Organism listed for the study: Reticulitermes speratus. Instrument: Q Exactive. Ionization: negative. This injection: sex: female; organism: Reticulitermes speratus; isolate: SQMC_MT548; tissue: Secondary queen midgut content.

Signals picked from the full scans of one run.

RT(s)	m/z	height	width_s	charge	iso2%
2333	257.9591	1.4e4	37	-	-
2335	608.8100	1.3e4	123	-	-
2337	655.5623	2.5e4	10	-	-
2337	726.5331	2.4e4	8	-	-
2337	521.2131	1.8e4	199	-	-
2337	475.9857	1.6e4	14	-	-
2337	665.5347	1.3e4	12	-	-
2339	840.5502	3.6e4	8	-	-
2341	343.0448	1.3e4	35	-	-
2345	763.6078	1.9e4	10	1	-
2349	480.8510	1.4e4	99	-	-
2351	385.0560	1.3e4	97	-	-
2353	412.8641	2.7e4	232	-	-
2355	614.8270	1.9e4	96	-	-
2362	547.1536	1.5e4	81	-	-
2366	353.8955	2.0e4	127	-	-
2368	652.5883	2.1e4	12	1	-
2370	494.8267	3.5e4	497	-	-
2370	341.8798	2.2e4	55	-	-
2370	682.5986	1.8e4	9	-	-
2372	640.5881	1.9e4	9	-	-
2376	356.9210	1.9e4	15	-	-
2376	520.7754	1.6e4	56	-	-
2376	660.7086	1.5e4	13	-	-
2378	654.5785	2.2e4	10	-	-
2380	627.5591	1.8e4	15	-	-
2384	453.8205	1.6e4	93	-	-
2388	411.8816	1.5e4	111	-	-
2388	446.8590	1.3e4	50	-	-
2391	601.7940	1.3e4	17	-	-
2393	294.8848	1.3e4	148	-	-
2395	426.9079	1.3e4	83	-	-
2398	756.5902	3.6e4	12	1	-
2398	307.8898	1.4e4	170	-	-
2398	391.8871	1.3e4	121	-	-
2401	400.9086	2.6e4	280	-	-
2403	475.8120	2.3e4	139	-	-
2403	474.8375	1.6e4	54	-	-
2405	316.8754	1.5e4	293	-	-
2407	826.5945	1.4e4	10	-	-
